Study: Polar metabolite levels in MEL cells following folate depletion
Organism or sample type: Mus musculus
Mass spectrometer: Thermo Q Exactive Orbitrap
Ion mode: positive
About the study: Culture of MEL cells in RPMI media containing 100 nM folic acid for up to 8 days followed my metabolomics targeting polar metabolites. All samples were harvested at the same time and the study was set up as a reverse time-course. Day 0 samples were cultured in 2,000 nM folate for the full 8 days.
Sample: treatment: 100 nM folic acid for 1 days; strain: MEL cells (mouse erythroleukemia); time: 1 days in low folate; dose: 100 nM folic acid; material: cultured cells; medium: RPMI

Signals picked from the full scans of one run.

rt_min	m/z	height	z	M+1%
2.15	212.164	1.1e6	-	-
2.15	230.175	9.6e5	-	-
2.15	245.186	9.1e5	-	-
2.15	164.074	9.0e5	-	-
2.18	300.201	2.6e6	1	12
2.18	272.258	1.0e6	1	18
2.18	380.256	9.9e5	1	18
2.18	283.175	8.9e5	1	13
2.18	278.196	8.7e5	1	13
2.20	239.149	5.3e6	1	11
2.20	256.175	3.2e6	1	9
2.20	218.084	1.5e6	-	-
2.20	192.159	1.4e6	-	-
2.21	284.197	1.5e6	1	16
2.21	284.206	1.3e6	1	13
2.23	239.139	1.0e6	-	-
2.32	240.180	2.7e6	1	12
2.35	195.123	1.6e7	1	9
2.37	212.149	1.3e6	1	11
2.44	114.091	2.0e6	-	-
2.54	124.087	1.1e6	-	-
2.54	226.084	1.1e6	-	-
2.54	181.026	1.1e6	1	6
2.57	332.331	3.6e6	-	-
2.64	113.107	3.5e6	-	-
2.64	333.334	9.2e5	-	-
2.66	151.096	1.3e7	1	7
2.66	168.123	5.1e6	1	7
2.69	196.154	2.5e6	1	10
2.76	298.096	2.6e6	-	-
2.81	130.086	3.9e6	1	6
2.91	124.087	1.4e6	-	-
2.96	202.180	1.9e6	1	13
2.96	139.123	1.5e6	-	-
2.98	118.086	3.8e6	-	-
2.98	112.087	1.2e6	-	-
3.00	187.054	1.0e6	-	-
3.05	123.055	3.8e7	1	6
3.10	170.092	3.2e6	-	-
3.18	268.175	1.2e6	1	12
3.18	355.063	2.7e6	1	21
3.62	232.154	2.6e6	1	12
3.66	152.070	1.2e6	-	-
3.69	170.081	2.6e7	1	8
3.71	118.123	1.3e6	1	7
3.76	150.112	1.3e6	1	8
3.81	168.065	1.4e6	1	11
4.18	124.087	9.2e5	-	-
4.45	134.027	2.3e6	-	-
4.47	124.087	2.1e6	-	-
4.49	220.118	1.2e7	1	9
4.49	136.062	8.8e5	-	-
4.52	245.095	1.8e6	1	11
4.62	281.099	2.4e6	1	11
4.64	117.085	2.3e7	1	4
4.64	124.087	1.4e6	-	-
4.66	233.163	1.5e6	1	7
4.76	215.139	1.3e6	1	12
4.78	241.154	2.0e6	1	15
4.78	338.341	1.6e6	-	-
4.88	166.086	2.0e7	1	10
4.88	120.081	6.2e6	1	9
4.88	172.106	3.3e6	1	3
4.88	175.110	3.1e6	-	-
4.88	126.101	8.5e5	-	-
4.91	176.113	4.1e7	1	0
4.91	129.105	8.7e6	-	-
5.07	111.092	1.1e6	-	-
5.20	383.399	8.4e5	1	29
5.25	115.123	1.3e6	-	-
5.27	112.050	1.8e6	1	6
5.32	139.119	2.7e6	-	-
5.32	142.063	1.4e6	-	-
5.34	137.046	9.0e5	1	6
5.37	132.102	1.1e7	-	-
5.49	133.105	1.8e6	-	-
5.53	162.076	4.4e6	-	-
5.53	115.123	1.5e6	-	-
5.56	86.096	6.1e6	-	-
5.58	139.119	2.2e7	-	-
5.58	92.110	1.3e6	-	-
5.58	111.092	1.1e6	-	-
5.58	88.076	9.9e5	-	-
5.65	259.103	9.3e5	1	9
5.68	162.076	2.0e7	-	-
5.75	216.098	3.2e6	1	9
5.75	130.050	1.7e6	-	-
5.77	127.061	3.6e6	-	-
5.77	204.123	3.3e6	1	10
5.77	115.123	1.4e6	-	-
5.82	163.079	2.9e6	-	-
5.82	116.071	1.2e6	-	-
5.87	112.050	4.0e6	-	-
5.89	130.159	2.9e6	1	7
5.92	163.079	3.5e6	-	-
5.97	127.061	1.1e7	1	4
5.97	112.050	4.2e6	-	-
5.97	182.165	8.7e5	-	-
5.99	162.076	7.2e7	-	-
5.99	132.102	4.2e7	1	6
5.99	139.119	1.8e7	-	-
5.99	130.050	3.6e6	1	4
5.99	116.071	2.3e6	1	7
5.99	145.049	2.1e6	-	-
5.99	115.123	1.9e6	1	10
5.99	92.110	1.8e6	-	-
5.99	111.092	1.3e6	-	-
6.11	113.107	2.0e6	-	-
6.11	150.058	1.8e6	-	-
6.11	115.123	1.4e6	-	-
6.13	156.072	2.4e6	-	-
6.20	150.058	5.0e6	-	-
6.28	156.072	9.0e6	-	-
6.30	150.058	8.8e6	-	-
6.30	192.050	1.3e6	-	-
6.37	205.097	3.0e6	1	14
6.40	156.072	1.3e7	-	-
6.40	150.058	1.1e7	1	5
6.40	138.049	2.5e6	-	-
6.40	216.134	1.4e6	-	-
6.40	188.070	1.4e6	1	11
6.40	133.032	8.8e5	-	-
6.47	138.049	2.4e6	-	-
6.52	282.119	8.9e5	-	-
6.59	267.155	3.2e6	-	-
6.64	186.076	9.8e5	1	9
6.66	204.087	3.3e6	-	-
6.66	222.097	2.6e6	1	8
6.66	244.079	9.0e5	-	-
6.69	224.113	9.8e5	1	9
6.76	152.057	2.0e6	-	-
6.78	115.123	1.9e6	-	-
6.86	152.057	4.1e6	1	6
6.93	158.165	8.6e5	1	9
6.95	184.181	1.8e6	-	-
6.95	159.149	1.1e6	-	-
7.06	74.096	2.7e6	-	-
7.10	219.097	2.7e6	1	10
7.10	166.072	9.1e5	-	-
7.14	146.165	1.4e6	1	8
7.22	205.118	6.0e6	1	8
7.22	189.087	3.6e6	1	8
7.22	130.050	2.6e6	1	4
7.22	205.082	2.2e6	-	-
7.22	352.123	1.9e6	1	9
7.22	190.107	1.6e6	1	8
7.22	139.050	1.4e6	-	-
7.26	124.100	8.2e6	-	-
7.26	194.048	2.9e6	1	6
7.26	187.108	2.4e6	1	9
7.26	165.066	1.6e6	-	-
7.26	72.081	8.9e5	-	-
7.26	282.083	8.4e5	1	12
7.29	118.086	1.0e7	1	6
7.29	139.123	2.1e6	1	10
7.29	77.091	1.1e6	-	-
7.29	210.196	9.2e5	1	10
7.33	166.072	2.4e6	1	10
7.33	240.109	2.0e6	-	-
7.33	152.047	1.4e6	-	-
7.33	111.092	1.1e6	1	13
7.33	157.134	9.6e5	-	-
7.37	113.107	2.7e6	-	-
7.37	241.117	8.9e5	-	-
7.37	242.125	8.9e5	-	-
7.41	116.066	4.6e6	-	-
7.41	116.074	4.4e6	-	-
7.41	116.065	1.5e6	-	-
7.45	116.071	7.2e8	1	0
7.45	122.084	4.6e7	-	-
7.45	117.068	2.7e6	-	-
7.45	231.134	2.6e6	1	14
7.45	138.053	9.4e5	-	-
7.49	117.074	4.5e7	1	2
7.49	70.065	1.4e7	1	6
7.49	241.154	2.4e6	-	-
7.49	116.104	1.7e6	-	-
7.49	121.081	1.4e6	-	-
7.49	327.158	1.0e6	-	-
7.49	116.112	1.0e6	-	-
7.49	116.077	9.9e5	-	-
7.49	75.076	9.0e5	-	-
7.52	122.084	3.9e7	-	-
7.56	116.075	3.6e6	1	10
7.60	118.086	7.8e6	-	-
7.64	136.076	2.4e6	1	10
7.64	171.113	2.1e6	-	-
7.64	144.982	9.2e5	-	-
7.64	123.044	8.5e5	-	-
7.68	182.081	2.8e7	1	10
7.68	192.108	1.6e7	-	-
7.68	122.081	5.9e6	1	4
7.68	165.055	4.3e6	1	8
7.68	174.085	1.9e6	-	-
7.68	145.100	1.4e6	-	-
7.68	188.101	1.1e6	-	-
7.68	191.105	1.1e6	-	-
7.75	206.102	4.8e6	1	8
7.83	113.107	1.6e6	-	-
7.91	162.112	1.2e7	1	7
7.94	144.982	1.1e6	-	-
7.98	810.132	2.0e6	1	27
8.21	173.092	4.3e6	1	8
8.29	166.053	1.2e6	1	5
8.35	306.129	2.5e7	1	12
8.41	204.087	1.6e6	1	8
8.45	344.091	4.5e6	1	14
8.45	269.039	2.0e6	1	6
8.48	247.057	1.8e7	1	6
8.48	292.115	1.5e6	1	11
8.54	390.114	9.1e6	1	15
8.56	237.108	8.2e6	1	8
8.56	247.140	6.8e6	1	9
8.56	383.399	1.4e6	1	23
8.60	212.095	2.3e7	1	7
8.60	238.092	3.3e6	1	9
8.60	255.118	3.3e6	1	7
8.60	201.016	2.2e6	1	5
8.60	253.103	2.0e6	1	9
8.60	254.069	1.8e6	1	7
8.60	232.042	1.5e6	-	-
8.62	338.341	2.0e6	-	-
8.64	174.040	1.1e7	1	7
8.64	210.061	1.1e7	1	6
8.64	192.050	8.6e6	1	6
8.64	209.077	1.9e6	1	6
8.64	225.071	1.6e6	1	7
8.64	146.045	1.5e6	1	5
8.64	208.045	1.0e6	1	5
8.64	190.035	9.2e5	-	-
8.68	302.070	1.6e6	1	4
8.71	276.191	1.0e6	1	13
8.79	177.043	1.5e6	-	-
8.79	179.040	1.4e6	-	-
8.79	274.092	1.4e6	1	17
8.79	287.043	1.1e6	-	-
8.83	285.047	1.6e6	-	-
8.83	104.107	1.3e6	-	-
8.83	124.999	1.2e6	-	-
8.85	380.111	1.3e6	1	11
8.86	198.097	1.5e7	1	7
8.86	180.086	4.1e6	-	-
8.86	497.059	1.4e6	-	-
8.86	707.075	1.3e6	-	-
8.86	145.049	1.0e6	-	-
8.86	721.054	9.2e5	-	-
8.88	441.162	5.4e6	1	22
8.90	711.069	1.3e7	1	6
8.90	715.063	1.1e7	1	6
8.90	709.072	6.5e6	-	-
8.90	125.076	4.7e6	-	-
8.90	338.050	4.1e6	-	-
8.90	86.060	4.0e6	-	-
8.90	340.047	3.6e6	-	-
8.90	719.057	2.9e6	-	-
8.90	336.053	2.5e6	-	-
8.90	446.053	2.3e6	-	-
8.90	444.056	2.2e6	-	-
8.90	310.112	1.9e6	1	11
8.90	342.044	1.7e6	-	-
8.90	258.132	1.5e6	-	-
8.90	499.056	1.5e6	-	-
8.90	102.055	1.5e6	-	-
8.90	283.049	1.2e6	-	-
8.90	391.053	1.1e6	-	-
8.90	501.053	1.1e6	-	-
8.90	393.050	9.1e5	-	-
8.90	442.059	8.6e5	-	-
8.94	156.077	2.5e7	1	6
8.94	165.088	1.9e7	-	-
8.94	120.065	9.3e6	-	-
8.94	258.124	8.7e6	-	-
8.94	258.121	4.9e6	-	-
8.94	184.073	3.3e6	-	-
8.94	114.055	2.4e6	-	-
8.94	203.052	2.0e6	-	-
8.94	118.079	1.7e6	-	-
8.94	258.083	1.5e6	-	-
8.94	132.076	1.5e6	-	-
8.94	258.248	1.4e6	-	-
8.94	110.071	1.3e6	-	-
8.94	164.085	8.8e5	-	-
8.96	269.094	1.2e6	-	-
8.98	258.110	1.6e9	1	9
8.98	132.065	1.2e8	1	6
8.98	362.083	2.3e7	1	12
8.98	336.087	1.2e7	1	9
8.98	90.055	7.9e6	-	-
8.98	440.060	5.5e6	1	19
8.98	86.060	5.2e6	-	-
8.98	259.107	4.3e6	-	-
8.98	261.604	2.8e6	-	-
8.98	305.083	2.0e6	-	-
8.98	251.124	1.9e6	-	-
8.98	439.064	1.6e6	-	-
8.98	448.050	1.3e6	-	-
8.98	86.096	1.1e6	-	-
8.98	98.984	1.1e6	-	-
9.00	262.102	1.1e7	2	20
9.00	515.213	8.8e6	1	21
9.00	261.166	9.7e5	-	-
9.01	446.159	9.8e6	1	15
9.01	296.065	4.6e6	1	9
9.01	537.195	3.1e6	1	16
9.01	445.162	2.6e6	-	-
9.01	257.999	2.5e6	-	-
9.01	397.153	2.4e6	-	-
9.01	523.198	2.0e6	1	21
9.01	458.122	1.5e6	1	31
9.01	258.217	1.3e6	-	-
9.01	258.136	1.1e6	-	-
9.01	550.133	1.1e6	-	-
9.01	258.079	9.6e5	-	-
9.03	280.091	1.8e7	1	10
9.05	284.106	1.2e7	1	8
9.05	361.087	5.7e6	-	-
9.05	146.165	3.3e6	-	-
9.05	283.109	2.7e6	-	-
9.09	90.055	2.3e7	1	4
9.09	129.066	1.3e7	1	6
9.09	217.129	3.9e6	1	8
9.09	94.062	1.4e6	-	-
9.20	348.070	1.2e7	1	10
9.20	329.145	6.3e6	1	13
9.28	664.116	4.0e7	1	26
9.28	146.092	6.1e6	-	-
9.28	123.055	6.1e6	1	6
9.28	332.561	5.7e6	1	5
9.28	118.086	4.9e6	1	6
9.28	73.790	1.4e6	-	-
9.28	686.097	1.3e6	1	28
9.28	333.063	1.1e6	2	24
9.32	104.107	1.1e7	1	6
9.32	131.053	6.8e6	-	-
9.32	73.789	9.5e5	-	-
9.36	147.076	4.8e8	1	6
9.36	169.058	2.9e6	-	-
9.36	220.081	1.3e6	-	-
9.36	130.044	1.2e6	-	-
9.39	130.050	1.8e8	-	-
9.39	84.044	1.1e7	1	5
9.39	148.073	3.8e6	1	4
9.39	147.070	3.1e6	-	-
9.39	147.072	3.0e6	-	-
9.39	101.071	2.6e6	-	-
9.39	250.047	1.3e6	-	-
9.39	132.054	1.0e6	-	-
9.39	147.124	9.7e5	-	-
9.43	144.982	1.3e6	-	-
9.43	130.045	1.2e6	-	-
9.43	147.069	1.1e6	-	-
9.47	473.119	6.3e6	1	15
9.47	420.107	5.2e6	1	13
9.47	378.083	3.9e6	1	15
9.47	147.083	2.1e6	-	-
9.47	377.087	9.7e5	-	-
9.51	129.018	4.2e6	-	-
9.51	155.043	2.3e6	-	-
9.51	368.082	9.5e5	-	-
9.53	493.110	2.3e6	1	19
9.54	133.061	1.3e8	1	5
9.54	116.034	1.0e7	1	4
9.54	87.055	7.9e6	1	3
9.54	251.069	2.0e6	-	-
9.54	255.016	9.8e5	1	6
9.54	74.024	9.7e5	-	-
9.54	134.058	8.4e5	-	-
9.58	177.039	8.6e7	1	7
9.58	141.018	1.5e7	1	7
9.58	194.066	1.2e7	1	7
9.58	90.055	5.2e6	-	-
9.58	159.029	1.5e6	-	-
9.58	360.060	1.1e6	-	-
9.62	199.021	3.7e7	1	6
9.62	375.053	4.7e6	1	12
9.62	361.057	4.7e6	-	-
9.62	383.038	4.2e6	-	-
9.62	372.044	3.4e6	2	30
9.62	95.013	2.4e6	-	-
9.62	214.995	2.2e6	-	-
9.62	567.050	2.1e6	-	-
9.62	284.028	1.5e6	2	20
9.62	200.076	1.2e6	-	-
9.62	551.073	1.2e6	1	38
9.62	382.042	1.1e6	-	-
9.62	276.998	1.0e6	-	-
9.66	308.109	2.9e6	-	-
9.66	308.105	2.1e6	-	-
9.66	104.071	1.6e6	-	-
9.68	311.094	2.0e7	1	9
9.68	298.096	2.7e6	-	-
9.70	308.091	5.6e8	1	11
9.70	179.048	3.0e6	-	-
9.70	76.022	2.2e6	-	-
9.70	375.040	1.7e6	-	-
9.70	233.059	1.3e6	-	-
9.70	252.071	1.2e6	-	-
9.70	162.076	8.4e5	-	-
9.71	399.144	2.3e7	1	15
9.71	391.018	1.6e6	-	-
